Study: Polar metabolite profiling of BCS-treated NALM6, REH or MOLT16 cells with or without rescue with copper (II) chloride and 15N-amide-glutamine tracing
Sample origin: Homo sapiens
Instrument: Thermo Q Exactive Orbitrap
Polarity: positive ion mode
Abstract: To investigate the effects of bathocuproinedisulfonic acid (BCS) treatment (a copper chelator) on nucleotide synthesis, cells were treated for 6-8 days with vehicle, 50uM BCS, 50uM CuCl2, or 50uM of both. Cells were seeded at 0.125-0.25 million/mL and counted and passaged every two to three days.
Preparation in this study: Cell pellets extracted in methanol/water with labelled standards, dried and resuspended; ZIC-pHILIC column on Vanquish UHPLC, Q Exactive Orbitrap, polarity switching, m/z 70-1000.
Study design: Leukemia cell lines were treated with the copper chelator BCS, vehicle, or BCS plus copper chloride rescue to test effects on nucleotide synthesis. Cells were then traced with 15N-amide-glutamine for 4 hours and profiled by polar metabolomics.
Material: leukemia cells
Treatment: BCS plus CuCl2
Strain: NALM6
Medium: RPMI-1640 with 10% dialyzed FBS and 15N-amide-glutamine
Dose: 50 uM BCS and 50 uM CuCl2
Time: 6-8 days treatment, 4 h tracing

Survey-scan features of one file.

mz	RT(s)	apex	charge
130.123	180	7.5e4	-
438.220	180	5.9e4	-
90.055	181	1.0e5	-
202.180	181	9.9e4	-
164.067	181	9.6e4	-
761.987	181	7.4e4	-
137.082	183	4.1e5	-
167.093	183	2.9e5	-
112.087	183	2.6e5	-
149.082	183	1.7e5	-
154.098	183	1.7e5	-
175.098	183	1.6e5	-
138.103	183	1.3e5	-
470.068	183	1.1e5	-
188.092	183	9.1e4	-
128.143	183	8.2e4	-
371.314	183	5.8e4	-
272.221	183	5.1e4	-
246.169	184	3.6e5	-
188.128	184	1.1e5	-
156.066	184	9.2e4	-
147.081	184	6.8e4	-
101.060	184	5.8e4	-
253.190	184	5.7e4	-
174.076	186	2.2e5	-
268.959	186	1.4e5	-
142.123	186	1.3e5	-
218.083	186	1.3e5	-
296.059	186	1.2e5	-
160.061	186	1.0e5	-
537.193	186	8.1e4	-
446.992	186	7.2e4	-
168.011	186	6.7e4	-
219.174	186	5.9e4	-
102.055	187	2.2e5	-
232.081	187	2.1e5	-
132.066	187	1.4e5	-
198.076	187	8.2e4	-
313.102	189	3.0e5	-
102.128	189	7.0e4	-
161.165	190	8.0e4	-
180.102	190	7.7e4	-
215.139	190	6.1e4	-
120.044	190	5.1e4	-
148.097	192	1.1e5	-
504.887	192	7.0e4	-
290.268	192	6.2e4	-
192.138	192	5.9e4	-
447.346	192	5.6e4	-
316.064	193	1.5e5	-
234.077	193	1.1e5	-
461.358	195	1.7e5	-
217.070	195	1.0e5	-
161.096	195	5.8e4	-
760.650	195	5.5e4	-
303.070	196	1.6e5	-
498.879	198	2.8e5	-
348.091	198	8.2e4	-
272.059	198	7.4e4	-
277.217	199	1.8e5	-
284.294	199	1.5e5	-
500.875	199	6.3e4	-
218.066	201	4.5e5	-
243.111	201	2.5e5	-
147.077	201	1.1e5	-
315.173	201	8.0e4	-
254.084	201	6.0e4	-
234.148	201	5.1e4	-
472.914	202	9.8e4	-
207.074	202	9.7e4	-
229.154	202	8.4e4	-
926.820	202	7.1e4	-
172.116	202	7.0e4	-
662.019	202	6.1e4	-
98.071	204	3.2e5	-
222.097	204	2.7e5	-
134.060	204	1.2e5	-
126.055	204	9.9e4	-
377.143	204	8.1e4	-
267.083	204	6.9e4	-
124.076	204	6.9e4	-
482.905	205	5.7e5	1
910.846	205	4.2e5	-
100.039	205	2.6e5	-
142.050	205	2.0e5	-
149.071	205	1.8e5	-
480.948	205	1.5e5	-
245.065	205	9.1e4	-
290.086	205	8.6e4	-
121.040	205	8.1e4	-
157.061	205	7.3e4	-
445.382	205	5.2e4	-
152.071	206	4.0e5	-
214.071	206	1.8e5	-
239.175	206	1.6e5	-
139.050	206	1.4e5	-
385.047	206	9.2e4	-
448.232	206	7.2e4	-
286.248	206	5.6e4	-
548.011	208	9.8e4	-
175.123	208	6.3e4	-
911.849	209	1.6e5	-
907.887	209	1.4e5	-
900.856	209	1.1e5	-
146.118	209	7.7e4	-
213.059	209	7.1e4	-
200.056	209	6.8e4	-
912.844	211	1.7e5	-
175.098	211	1.1e5	-
502.244	211	9.4e4	-
234.011	211	8.8e4	-
289.071	211	6.9e4	-
403.303	211	6.3e4	-
181.159	211	6.1e4	-
84.056	211	5.6e4	-
130.059	211	5.1e4	-
83.085	211	5.1e4	-
235.007	212	3.6e5	-
894.847	212	2.6e5	1
137.082	212	2.5e5	-
278.086	212	1.3e5	-
95.060	212	1.1e5	-
118.123	212	1.0e5	-
97.102	212	9.9e4	-
157.030	212	9.2e4	-
129.102	212	7.8e4	-
459.992	212	6.7e4	-
196.061	212	6.3e4	-
518.257	212	5.9e4	-
161.107	212	5.3e4	-
269.045	214	4.7e5	1
905.890	214	3.5e5	1
124.039	214	1.6e5	-
268.049	214	1.3e5	-
330.098	214	1.2e5	-
445.176	214	7.5e4	-
661.965	214	6.8e4	-
150.055	215	2.2e5	-
182.066	215	2.1e5	-
97.652	215	9.2e4	-
422.976	215	8.4e4	-
442.911	215	7.9e4	-
438.219	215	6.1e4	-
785.646	215	5.8e4	-
532.015	217	2.4e5	-
523.956	217	2.1e5	-
599.056	217	1.7e5	-
572.008	217	1.7e5	-
150.076	217	1.6e5	-
115.039	217	1.5e5	-
262.091	217	1.3e5	-
97.102	217	1.2e5	-
484.900	217	1.1e5	-
252.033	217	8.9e4	-
533.995	217	8.4e4	-
132.102	217	5.3e4	-
174.076	218	3.9e5	-
164.055	218	3.1e5	-
199.027	218	3.0e5	-
171.077	218	2.1e5	-
87.399	218	1.5e5	-
181.016	218	9.2e4	-
396.197	218	7.0e4	-
719.538	218	6.9e4	-
106.050	218	6.6e4	-
481.941	218	6.4e4	-
286.097	218	5.5e4	-
186.076	220	4.0e5	-
103.087	220	2.5e5	-
201.024	220	8.9e4	-
194.085	220	6.5e4	-
381.019	220	6.5e4	-
128.143	220	5.9e4	-
182.190	220	5.7e4	-
272.185	220	5.6e4	-
111.092	221	1.1e5	-
461.206	221	6.6e4	-
846.898	223	6.1e5	1
213.098	223	1.9e5	-
227.103	223	9.9e4	-
93.021	223	5.9e4	-
411.943	224	3.1e5	-
487.005	224	2.7e5	-
446.018	224	2.1e5	-
199.984	224	1.8e5	-
157.170	224	8.5e4	-
447.940	224	8.1e4	-
240.086	224	5.9e4	-
226.159	224	5.9e4	-
787.659	224	5.7e4	-
445.944	225	6.0e5	-
369.001	225	2.6e5	-
796.578	227	6.7e4	-
412.935	228	2.1e5	-
721.503	228	1.5e5	-
226.074	228	8.5e4	-
445.917	228	7.7e4	-
122.071	230	6.5e5	-
136.087	230	6.4e5	-
125.082	230	6.2e5	-
